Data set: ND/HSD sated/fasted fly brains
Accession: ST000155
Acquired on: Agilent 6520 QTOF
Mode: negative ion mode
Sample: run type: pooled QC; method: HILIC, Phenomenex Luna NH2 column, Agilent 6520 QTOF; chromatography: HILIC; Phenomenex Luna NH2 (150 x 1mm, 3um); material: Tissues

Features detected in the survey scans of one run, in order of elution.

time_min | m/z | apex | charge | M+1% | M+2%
2.88 | 752.555 | 8.3e2 | - | - | -
2.90 | 674.508 | 1.4e3 | 1 | 51 | -
2.90 | 676.529 | 1.3e3 | 1 | 44 | -
2.90 | 253.217 | 1.3e3 | - | - | -
2.90 | 798.505 | 8.9e2 | - | - | -
2.90 | 706.991 | 7.8e2 | - | - | -
2.90 | 814.463 | 7.4e2 | 1 | 56 | -
2.93 | 662.475 | 1.6e3 | 1 | 47 | -
2.93 | 684.457 | 1.2e3 | - | - | -
2.93 | 797.508 | 9.6e2 | - | - | -
2.95 | 155.947 | 8.2e2 | - | - | -
3.00 | 116.963 | 7.2e2 | - | - | -
3.02 | 235.181 | 1.6e3 | - | - | -
3.03 | 282.274 | 8.4e2 | - | - | -
3.03 | 300.270 | 7.9e2 | - | - | -
3.05 | 192.068 | 8.7e2 | - | - | -
3.05 | 209.069 | 7.6e2 | - | - | -
3.07 | 278.248 | 2.2e3 | - | - | -
3.07 | 215.036 | 6.8e2 | - | - | -
3.08 | 171.102 | 1.5e3 | - | - | -
3.08 | 697.298 | 1.0e3 | - | - | -
3.08 | 156.946 | 7.3e2 | - | - | -
3.10 | 611.397 | 1.1e3 | 1 | 29 | -
3.10 | 326.108 | 9.7e2 | - | - | -
3.10 | 725.499 | 6.8e2 | - | - | -
3.12 | 173.957 | 1.2e3 | - | - | -
3.12 | 609.382 | 1.1e3 | 1 | 42 | -
3.12 | 151.058 | 1.0e3 | - | - | -
3.13 | 208.070 | 1.6e3 | - | - | -
3.13 | 709.524 | 8.5e2 | - | - | -
3.13 | 270.883 | 7.9e2 | - | - | -
3.15 | 157.086 | 1.9e3 | - | - | -
3.15 | 326.111 | 1.4e3 | - | - | -
3.15 | 235.180 | 1.3e3 | - | - | -
3.15 | 177.041 | 9.0e2 | - | - | -
3.17 | 141.016 | 8.4e2 | - | - | -
3.17 | 673.523 | 6.8e2 | 1 | 47 | -
3.18 | 681.493 | 8.2e2 | 1 | 56 | -
3.20 | 129.055 | 7.4e2 | - | - | -
3.22 | 386.816 | 8.5e2 | - | - | -
3.25 | 527.305 | 1.0e3 | - | - | -
3.25 | 459.291 | 7.2e2 | - | - | -
3.28 | 210.914 | 1.0e3 | - | - | -
3.28 | 132.936 | 9.5e2 | - | - | -
3.28 | 704.548 | 8.1e2 | - | - | -
3.28 | 697.475 | 7.1e2 | - | - | -
3.30 | 603.451 | 1.5e3 | 1 | 46 | -
3.30 | 121.029 | 6.9e2 | - | - | -
3.32 | 677.522 | 1.2e3 | 1 | 54 | -
3.32 | 1001.244 | 9.7e2 | 1 | 54 | -
3.33 | 210.918 | 9.4e2 | - | - | -
3.35 | 279.039 | 2.0e3 | - | - | -
3.35 | 596.333 | 1.8e3 | 1 | 35 | -
3.35 | 611.488 | 9.4e2 | - | - | -
3.35 | 675.511 | 7.7e2 | - | - | -
3.35 | 704.539 | 7.1e2 | - | - | -
3.35 | 737.491 | 6.8e2 | - | - | -
3.37 | 134.047 | 2.2e3 | - | - | -
3.37 | 494.361 | 1.6e3 | 1 | 38 | -
3.37 | 302.065 | 9.8e2 | - | - | -
3.37 | 258.918 | 7.5e2 | - | - | -
3.38 | 281.037 | 8.2e2 | - | - | -
3.40 | 649.494 | 9.9e2 | - | - | -
3.40 | 506.324 | 8.3e2 | - | - | -
3.40 | 812.584 | 8.2e2 | - | - | -
3.42 | 271.085 | 7.6e2 | - | - | -
3.42 | 1003.925 | 6.7e2 | - | - | -
3.43 | 814.590 | 9.8e2 | - | - | -
3.43 | 468.335 | 9.4e2 | - | - | -
3.43 | 508.338 | 7.0e2 | - | - | -
3.43 | 649.487 | 6.8e2 | - | - | -
3.45 | 803.562 | 2.0e3 | - | - | -
3.45 | 174.957 | 1.3e3 | - | - | -
3.45 | 209.066 | 6.6e2 | - | - | -
3.48 | 243.063 | 1.1e3 | - | - | -
3.50 | 760.547 | 1.5e3 | 1 | 49 | -
3.50 | 285.047 | 1.0e3 | - | - | -
3.50 | 686.514 | 7.6e2 | - | - | -
3.52 | 500.274 | 1.9e3 | - | - | -
3.52 | 804.557 | 7.2e2 | - | - | -
3.53 | 282.257 | 8.4e2 | - | - | -
3.57 | 771.504 | 2.0e3 | - | - | -
3.57 | 794.499 | 1.4e3 | - | - | -
3.60 | 955.579 | 1.1e3 | 1 | 66 | -
3.60 | 392.109 | 7.6e2 | - | - | -
3.60 | 536.250 | 7.4e2 | - | - | -
3.62 | 767.521 | 1.6e3 | - | - | -
3.62 | 243.061 | 8.9e2 | - | - | -
3.62 | 550.210 | 6.8e2 | - | - | -
3.63 | 498.260 | 1.7e3 | 1 | 28 | -
3.63 | 516.249 | 1.2e3 | 1 | 40 | -
3.63 | 514.237 | 1.1e3 | - | - | -
3.63 | 756.585 | 1.0e3 | 1 | 61 | -
3.63 | 754.572 | 8.9e2 | - | - | -
3.63 | 953.564 | 7.0e2 | 1 | 58 | -
3.65 | 151.061 | 1.4e3 | - | - | -
3.65 | 490.353 | 1.2e3 | - | - | -
3.65 | 210.923 | 1.0e3 | - | - | -
3.65 | 256.236 | 1.0e3 | - | - | -
3.65 | 194.905 | 9.9e2 | - | - | -
3.65 | 196.036 | 9.8e2 | - | - | -
3.65 | 286.910 | 7.6e2 | - | - | -
3.67 | 768.530 | 1.8e3 | 1 | 48 | -
3.67 | 277.218 | 1.0e3 | - | - | -
3.67 | 216.036 | 1.0e3 | - | - | -
3.67 | 438.295 | 7.1e2 | - | - | -
3.67 | 929.562 | 7.0e2 | - | - | -
3.68 | 732.588 | 2.3e3 | - | - | -
3.68 | 545.471 | 1.0e3 | 1 | 49 | -
3.68 | 392.112 | 9.7e2 | - | - | -
3.68 | 120.038 | 8.7e2 | - | - | -
3.70 | 927.550 | 8.1e2 | - | - | -
3.70 | 194.082 | 7.4e2 | - | - | -
3.73 | 820.395 | 1.2e3 | 1 | 69 | -
3.73 | 454.287 | 1.2e3 | - | - | -
3.73 | 733.591 | 1.1e3 | - | - | -
3.73 | 681.517 | 9.3e2 | - | - | -
3.73 | 756.572 | 9.0e2 | - | - | -
3.73 | 669.288 | 7.6e2 | - | - | -
3.73 | 258.919 | 7.0e2 | - | - | -
3.75 | 174.955 | 1.1e3 | - | - | -
3.75 | 541.341 | 6.6e2 | - | - | -
3.77 | 409.264 | 2.0e3 | - | - | -
3.77 | 356.134 | 1.9e3 | - | - | -
3.77 | 497.310 | 7.6e2 | - | - | -
3.77 | 261.064 | 7.5e2 | - | - | -
3.77 | 209.065 | 6.9e2 | - | - | -
3.78 | 365.236 | 2.2e3 | - | - | -
3.78 | 472.244 | 1.1e3 | - | - | -
3.78 | 639.269 | 9.1e2 | - | - | -
3.78 | 71.015 | 8.5e2 | - | - | -
3.78 | 690.548 | 7.2e2 | - | - | -
3.80 | 480.482 | 7.5e2 | - | - | -
3.80 | 367.228 | 7.0e2 | - | - | -
3.82 | 227.200 | 9.2e2 | - | - | -
3.83 | 703.543 | 8.1e2 | - | - | -
3.85 | 479.481 | 1.9e3 | - | - | -
3.85 | 424.244 | 1.8e3 | - | - | -
3.85 | 737.222 | 1.1e3 | 1 | 58 | -
3.87 | 483.301 | 1.7e3 | - | - | -
3.87 | 467.309 | 1.4e3 | - | - | -
3.87 | 527.326 | 1.1e3 | 1 | 43 | -
3.87 | 397.238 | 7.1e2 | - | - | -
3.87 | 233.047 | 7.0e2 | - | - | -
3.88 | 842.430 | 8.7e2 | 1 | 58 | -
3.88 | 729.353 | 8.5e2 | - | - | -
3.88 | 665.344 | 8.4e2 | 1 | 44 | -
3.92 | 749.531 | 1.3e3 | - | - | -
3.92 | 427.259 | 7.5e2 | - | - | -
3.93 | 493.469 | 7.3e2 | - | - | -
3.93 | 152.930 | 6.6e2 | - | - | -
3.95 | 437.434 | 2.2e3 | 1 | 35 | -
3.95 | 377.235 | 1.5e3 | - | - | -
3.95 | 958.972 | 9.7e2 | - | - | -
3.95 | 601.360 | 8.1e2 | - | - | -
3.95 | 759.521 | 6.8e2 | - | - | -
3.97 | 718.527 | 1.4e3 | - | - | -
3.97 | 186.971 | 6.7e2 | - | - | -
3.98 | 557.335 | 1.4e3 | - | - | -
3.98 | 242.077 | 1.2e3 | - | - | -
3.98 | 383.232 | 8.7e2 | - | - | -
4.03 | 421.403 | 1.7e3 | - | - | -
4.03 | 727.994 | 7.5e2 | - | - | -
4.05 | 718.512 | 1.5e3 | - | - | -
4.05 | 399.226 | 9.7e2 | - | - | -
4.05 | 456.271 | 8.0e2 | - | - | -
4.05 | 617.355 | 7.2e2 | - | - | -
4.05 | 256.237 | 6.8e2 | - | - | -
4.07 | 467.144 | 2.2e3 | 1 | 31 | 18
4.07 | 411.386 | 1.4e3 | - | - | -
4.07 | 177.042 | 8.8e2 | - | - | -
4.07 | 285.047 | 7.8e2 | - | - | -
4.08 | 529.305 | 1.7e3 | - | - | -
4.08 | 573.332 | 1.0e3 | - | - | -
4.08 | 765.472 | 6.6e2 | - | - | -
4.10 | 250.145 | 1.2e3 | - | - | -
4.10 | 543.320 | 1.0e3 | - | - | -
4.10 | 367.104 | 7.9e2 | - | - | -
4.12 | 499.294 | 1.7e3 | - | - | -
4.12 | 465.432 | 1.5e3 | - | - | -
4.12 | 397.385 | 1.3e3 | - | - | -
4.12 | 281.254 | 9.0e2 | - | - | -
4.13 | 171.136 | 1.5e3 | - | - | -
4.13 | 587.347 | 6.9e2 | - | - | -
4.13 | 270.878 | 6.6e2 | - | - | -
4.15 | 419.385 | 9.1e2 | - | - | -
4.15 | 452.445 | 7.9e2 | - | - | -
4.18 | 514.165 | 9.2e2 | - | - | -
4.20 | 660.518 | 1.1e3 | - | - | -
4.20 | 361.005 | 1.1e3 | - | - | -
4.20 | 451.438 | 8.8e2 | - | - | -
4.20 | 657.491 | 6.9e2 | - | - | -
4.22 | 437.405 | 1.4e3 | - | - | -
4.23 | 513.164 | 1.7e3 | - | - | -
4.23 | 689.547 | 1.1e3 | - | - | -
4.23 | 294.131 | 8.8e2 | - | - | -
4.25 | 744.538 | 2.3e3 | - | - | -
4.27 | 383.354 | 1.8e3 | 1 | 37 | -
4.27 | 607.263 | 1.4e3 | - | - | -
4.27 | 193.052 | 1.4e3 | - | - | -
